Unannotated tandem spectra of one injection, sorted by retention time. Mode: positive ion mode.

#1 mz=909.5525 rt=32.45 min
105.0740; 2
251.1389; 7
329.1826; 11
909.5432; 100

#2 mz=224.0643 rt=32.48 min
51.9453; 7
67.9386; 2
72.0383; 4
73.0489; 13
74.0525; 9
83.9303; 9
96.9429; 10
108.0422; 7
119.9979; 21
134.0215; 14
137.9596; 20
141.9364; 14
161.9537; 20
163.9353; 4
163.9691; 18
165.9862; 7
190.0285; 7
191.0028; 26
192.0021; 77
207.0287; 16
208.0311; 100

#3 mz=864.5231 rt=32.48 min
133.0805; 18
177.1039; 6
225.1293; 17
329.1813; 12
847.4803; 50
847.5117; 46
864.5104; 100

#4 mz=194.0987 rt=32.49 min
51.0262; 1
51.0318; 3
53.0433; 1
58.0652; 14
58.0745; 4
77.0405; 32
79.0514; 1
89.0413; 6
107.0496; 86
135.0453; 100
136.0804; 2

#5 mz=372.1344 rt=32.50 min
73.0475; 23
74.0491; 10
101.0574; 8
102.0629; 2
111.0456; 3
112.0405; 4
129.0543; 17
130.0569; 5
133.0166; 7
147.0601; 4
148.0664; 1
149.0469; 4
190.9945; 4
206.9922; 7
207.0328; 6
208.0379; 13
249.9867; 20
250.9588; 12
250.9728; 7
251.9649; 38
266.0231; 8
267.0029; 23
268.0021; 100
282.0427; 3
282.0571; 12
356.0685; 46

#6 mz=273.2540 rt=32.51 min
55.9339; 100

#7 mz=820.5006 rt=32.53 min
105.0726; 11
133.0880; 10
223.1007; 5
329.1936; 31
477.2588; 29
595.3501; 17
699.3961; 14
699.4374; 26
803.4732; 12
803.4943; 25
820.5056; 100

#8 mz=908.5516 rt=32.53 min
89.0602; 1
105.0761; 1
133.0857; 2
165.0863; 4
221.1289; 1
251.1263; 4
251.1497; 1
329.1910; 4
477.2650; 6
595.3398; 8
891.4933; 13
891.5163; 23
891.5701; 6
908.5563; 100

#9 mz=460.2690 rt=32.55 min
69.0326; 3
107.0838; 13
119.0843; 100
129.0606; 9
135.0784; 74
147.0670; 15
281.1302; 7
281.1487; 10
415.1990; 83

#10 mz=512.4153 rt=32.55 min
57.0715; 10
57.0777; 9
71.0868; 5
85.1089; 13
89.0618; 33
133.0847; 25
133.1007; 3
177.1105; 15
257.2401; 14
327.1996; 71
451.3767; 25
495.3821; 100
495.4047; 13

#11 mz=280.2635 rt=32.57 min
55.0609; 6
57.0690; 2
57.0741; 8
65.0428; 3
66.0417; 3
69.0707; 2
77.0418; 7
79.0546; 4
81.0750; 5
93.0359; 2
94.0357; 7
95.0885; 10
107.0864; 2
121.0313; 6
122.0266; 4
122.0359; 7
129.0702; 5
133.1048; 5
149.0228; 99
150.0259; 100
171.0321; 4
174.0552; 11
174.0612; 2
201.0432; 15
202.0488; 42

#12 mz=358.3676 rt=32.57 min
67.0565; 15
340.3438; 50
340.3613; 17
341.0985; 100

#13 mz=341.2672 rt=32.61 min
57.0759; 4
91.0517; 7
152.0609; 16
165.0706; 17
181.0673; 5
229.0441; 4
341.2672; 100

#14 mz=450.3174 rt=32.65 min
147.1203; 8
360.2926; 100
360.3422; 25

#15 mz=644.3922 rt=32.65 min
89.0577; 2
105.0709; 10
105.0788; 3
121.0581; 9
133.0851; 19
165.0921; 9
177.1040; 11
221.1379; 12
271.1490; 5
315.1756; 36
419.2431; 63
459.2825; 7
523.2681; 18
523.2971; 45
523.3231; 19
627.3454; 13
627.3754; 21
644.3912; 100

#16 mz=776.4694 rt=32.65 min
89.0591; 12
133.0846; 5
329.1945; 8
551.3239; 62
655.3721; 11
655.3820; 17
655.3966; 70
776.4623; 100

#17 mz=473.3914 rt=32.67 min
132.9046; 16
133.0828; 10
163.1483; 15
165.0854; 4
199.1275; 8
207.9436; 16
219.9460; 17
301.2964; 20
316.1830; 36
319.2917; 66
336.3224; 73
337.3181; 10
379.1588; 100
382.3457; 39
456.3346; 46
456.3693; 18

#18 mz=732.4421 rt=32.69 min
89.0639; 4
105.0703; 12
121.0667; 7
131.0773; 7
133.0880; 12
135.1027; 2
177.1141; 2
225.1208; 12
227.1295; 2
251.1494; 21
269.1550; 8
313.1803; 8
327.1719; 9
373.2133; 37
507.2714; 32
507.3142; 54
611.3530; 100
715.4122; 32
715.4421; 13
732.4528; 97

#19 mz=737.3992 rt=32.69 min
735.0471; 100

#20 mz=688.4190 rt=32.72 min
133.0877; 5
149.0625; 16
329.1965; 24
343.0176; 12
357.0580; 25
359.2226; 33
432.0804; 37
463.2796; 67
567.3023; 47
567.3307; 100
671.3832; 46
671.4210; 63

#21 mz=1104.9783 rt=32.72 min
69.0338; 3
155.0601; 8
241.1094; 23
1104.9728; 100

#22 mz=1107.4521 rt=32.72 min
367.1390; 57
453.1355; 85
453.1746; 43
539.2007; 93
539.2368; 93
625.2198; 100
625.2463; 25
711.3006; 80

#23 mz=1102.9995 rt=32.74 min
69.0326; 3
155.0691; 86
259.1173; 11
413.1844; 21
1102.9934; 100

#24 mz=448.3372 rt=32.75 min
57.0727; 23
71.0891; 10
86.0971; 11
129.0144; 50
133.0837; 23
139.0066; 33
149.0202; 94
150.0247; 25
157.0119; 45
170.1153; 5
185.0763; 41
185.0821; 53
185.0885; 8
203.0863; 29
207.0305; 9
208.0344; 17
217.0452; 53
259.1584; 100
285.2469; 86
340.1979; 22
340.2122; 7
344.0168; 7
403.2309; 8

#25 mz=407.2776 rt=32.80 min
57.0781; 4
69.0751; 5
121.0317; 8
149.0246; 100
361.3167; 31
361.3349; 9
407.2802; 73

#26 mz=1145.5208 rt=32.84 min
69.0320; 1
69.0402; 1
155.0680; 17
241.0988; 14
327.1458; 10
345.1270; 2
345.1441; 3
413.1740; 4
413.1891; 4
517.2240; 8
998.9616; 8
1145.5261; 100

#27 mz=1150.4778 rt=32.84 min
281.0972; 1
281.1074; 2
367.1566; 3
453.1640; 1
539.1876; 2
625.2396; 5
625.2657; 1
711.2694; 4
797.2955; 5
969.3798; 1
969.4238; 1
1073.4332; 2
1098.9397; 2
1150.4683; 100

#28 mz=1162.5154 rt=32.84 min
155.0741; 5
673.7988; 4
1033.5651; 2
1162.5311; 100

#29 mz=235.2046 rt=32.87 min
57.0739; 34
79.0527; 61
121.0663; 100
123.1224; 76
161.1321; 58
163.0700; 87
179.1093; 91
219.1359; 34

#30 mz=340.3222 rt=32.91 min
71.0897; 81
165.0692; 31
192.0003; 100

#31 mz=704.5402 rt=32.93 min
80.9530; 1
89.0605; 5
133.0876; 4
134.0891; 1
157.0928; 2
177.1018; 1
177.1187; 2
460.2818; 2
503.3143; 6
504.2926; 2
504.3210; 9
505.2890; 1
505.3156; 20
636.5647; 1
687.4990; 2
704.5412; 100

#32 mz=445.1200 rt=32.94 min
73.0479; 4
191.0031; 27
324.9792; 35
341.0102; 100

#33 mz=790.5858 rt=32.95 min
89.0638; 8
133.0839; 5
157.0964; 3
177.1127; 5
591.3316; 7
591.3439; 12
591.3616; 27
773.5756; 9
790.5836; 100

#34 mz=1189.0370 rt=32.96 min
155.0627; 5
241.1044; 23
431.1866; 15
1189.0208; 100

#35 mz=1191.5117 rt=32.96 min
69.0355; 4
155.0737; 11
729.2827; 12
1191.5204; 100

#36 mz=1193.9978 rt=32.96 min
281.0879; 2
1194.0013; 100

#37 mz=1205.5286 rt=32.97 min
1159.4745; 9
1201.6814; 7
1205.5394; 100

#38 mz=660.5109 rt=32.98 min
80.9480; 11
89.0597; 12
133.0825; 29
179.1153; 33
459.2697; 100
460.2729; 13
461.2710; 27
461.3059; 40

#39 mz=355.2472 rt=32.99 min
91.0531; 13
200.8499; 15
254.8720; 4
266.9964; 58
355.2433; 100

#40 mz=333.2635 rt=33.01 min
57.0732; 42
71.0894; 33
91.0504; 96
98.9835; 78
132.8630; 55
149.0176; 10
240.2774; 73
241.2765; 92
246.2269; 37
250.8473; 100
250.8737; 25
268.8687; 26
273.2450; 13

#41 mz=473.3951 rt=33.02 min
161.1400; 8
285.2803; 44
336.3155; 59
336.3314; 83
354.3436; 49
382.3411; 38
428.3158; 100

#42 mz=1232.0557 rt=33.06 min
155.0646; 15
155.0722; 9
241.1078; 15
327.1284; 1
327.1552; 2
346.1413; 2
413.1814; 4
500.2195; 7
1223.5477; 2
1223.5686; 7
1232.0614; 100

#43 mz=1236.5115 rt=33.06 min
195.0690; 1
281.1009; 3
453.1582; 6
539.2042; 6
711.3102; 3
797.3267; 3
1141.5034; 3
1184.9584; 5
1236.5150; 100

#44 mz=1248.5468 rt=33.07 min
1248.4562; 14
1248.5120; 40
1248.5463; 100
1248.6001; 18
1248.8096; 18
1248.9568; 6
1248.9877; 9
1249.0166; 24

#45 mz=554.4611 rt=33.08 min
89.0601; 5
255.2233; 70
327.2010; 76
554.4576; 100

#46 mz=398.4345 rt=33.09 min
57.0731; 2
121.0314; 2
149.0226; 24
240.0876; 1
267.0915; 1
296.1252; 5
398.4315; 100

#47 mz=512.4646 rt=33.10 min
89.0597; 8
102.0901; 2
228.1939; 15
256.2626; 19
283.2566; 9
283.2726; 4
311.2903; 23
327.1967; 19
512.4667; 100

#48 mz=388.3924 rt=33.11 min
73.0477; 16
83.0492; 2
91.0599; 2
101.0604; 2
111.0491; 8
129.0497; 6
133.0121; 2
178.9662; 5
190.9976; 6
207.0250; 5
222.9262; 2
248.9884; 20
250.9493; 3
250.9693; 48
265.0181; 9
266.9996; 100
268.9911; 6
281.0503; 24
296.3170; 3
355.0714; 100
371.1007; 23

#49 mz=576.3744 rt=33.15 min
285.2544; 21
413.2928; 100

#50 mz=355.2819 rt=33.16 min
73.0474; 23
266.9941; 100

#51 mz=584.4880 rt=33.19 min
87.0500; 2
199.1386; 54
311.2874; 100
311.3047; 31
371.2214; 20
371.2418; 15
385.2128; 10
567.4308; 6

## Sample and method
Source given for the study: vinegar
MS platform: Agilent 5977B,  TripleTOF5600
Material: commercial vinegar
Data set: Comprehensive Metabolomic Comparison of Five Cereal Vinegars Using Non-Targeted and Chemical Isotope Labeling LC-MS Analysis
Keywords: GC-MS, LC-MS
Repository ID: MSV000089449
